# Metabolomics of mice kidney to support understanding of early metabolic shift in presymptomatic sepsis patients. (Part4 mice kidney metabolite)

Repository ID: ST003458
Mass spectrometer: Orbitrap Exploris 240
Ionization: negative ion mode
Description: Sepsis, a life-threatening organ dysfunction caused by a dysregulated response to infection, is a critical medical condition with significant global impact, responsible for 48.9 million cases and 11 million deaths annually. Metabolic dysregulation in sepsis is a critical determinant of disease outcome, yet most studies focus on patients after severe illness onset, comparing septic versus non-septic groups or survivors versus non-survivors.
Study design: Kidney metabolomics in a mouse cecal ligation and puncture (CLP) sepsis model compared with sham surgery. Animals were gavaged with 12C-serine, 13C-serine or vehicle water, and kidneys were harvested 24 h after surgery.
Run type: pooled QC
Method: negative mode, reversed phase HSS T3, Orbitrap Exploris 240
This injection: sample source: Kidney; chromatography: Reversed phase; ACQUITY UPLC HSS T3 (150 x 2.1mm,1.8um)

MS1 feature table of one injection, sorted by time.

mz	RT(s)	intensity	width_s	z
329.183	355	5.7e4	3	-
215.868	355	3.4e5	12	-
125.873	355	3.3e5	12	-
227.894	355	2.0e5	20	-
229.874	355	1.6e5	19	-
239.903	355	1.3e5	21	-
459.171	355	1.1e5	3	-
197.902	355	9.2e4	15	-
167.928	355	8.2e4	19	-
318.110	355	8.1e4	3	-
352.164	355	7.5e4	3	-
430.181	355	7.2e4	3	-
564.279	355	6.5e4	3	-
123.902	355	6.2e4	18	-
217.866	356	2.2e5	15	-
127.870	356	2.0e5	15	-
170.871	356	1.6e5	21	-
497.237	356	1.3e5	3	-
93.035	356	7.7e4	3	-
343.130	357	1.2e5	3	-
345.178	357	1.0e5	5	-
302.136	357	9.1e4	2	-
533.346	357	8.4e4	3	-
354.020	357	3.6e5	3	-
356.017	357	2.0e5	3	-
548.207	357	1.9e5	3	-
253.119	357	1.5e5	3	-
286.177	357	1.5e5	3	-
558.236	357	1.5e5	3	-
311.107	357	1.5e5	4	1
355.028	357	1.4e5	3	-
329.081	357	1.2e5	3	-
319.052	357	1.1e5	3	-
386.204	357	9.7e4	3	-
297.143	357	9.4e4	3	-
357.025	357	8.1e4	3	-
343.148	357	7.8e4	3	-
826.935	357	7.0e4	3	2
328.073	357	6.8e4	3	-
400.170	357	6.0e4	3	-
664.348	358	1.1e5	3	-
248.079	358	1.0e5	3	-
294.084	358	9.4e4	3	-
322.154	358	6.3e4	3	-
655.306	358	5.9e4	3	-
421.209	358	5.8e4	5	-
678.278	359	1.5e5	3	-
332.146	359	1.4e5	4	-
700.364	359	1.0e5	3	-
865.383	359	1.0e5	3	1
422.193	359	7.4e4	3	-
330.204	359	4.0e5	3	1
641.346	359	2.1e5	3	2
241.119	359	2.0e5	3	-
373.123	359	1.7e5	3	-
358.047	359	1.1e5	3	-
281.112	359	1.0e5	3	-
313.049	359	9.8e4	3	-
707.841	359	9.0e4	3	2
348.018	359	8.8e4	3	-
349.026	359	6.3e4	3	-
383.995	359	6.1e4	3	-
868.413	360	2.7e5	3	2
187.061	360	2.2e5	3	-
186.077	360	1.3e5	4	-
444.196	360	7.6e4	5	-
275.949	360	6.8e4	3	-
117.056	360	6.0e4	4	-
267.081	361	6.9e4	3	-
359.107	361	1.7e5	3	-
130.087	361	1.5e5	3	-
344.031	361	1.0e5	3	-
267.096	361	1.0e5	3	-
393.191	361	8.6e4	3	-
471.207	361	8.1e4	3	-
338.149	361	8.0e4	5	-
345.039	361	6.3e4	3	-
334.003	361	6.1e4	3	-
947.506	361	6.0e4	3	1
300.193	362	3.3e5	3	1
414.186	362	1.8e5	3	-
227.997	362	1.5e5	3	-
332.125	362	1.0e5	3	-
651.782	362	9.0e4	3	-
376.118	362	6.0e4	3	-
371.230	363	2.7e5	3	1
309.955	363	8.4e4	3	-
315.168	363	7.6e4	3	-
843.495	363	7.0e4	3	-
308.125	363	6.3e4	3	-
319.098	363	2.5e5	3	-
408.077	363	2.1e5	3	-
319.984	363	1.6e5	3	-
274.986	363	1.1e5	4	-
350.172	363	1.1e5	3	-
264.957	363	1.1e5	4	-
373.173	363	1.0e5	4	-
332.013	363	9.7e4	3	-
254.928	363	9.5e4	3	-
240.135	363	7.7e4	2	-
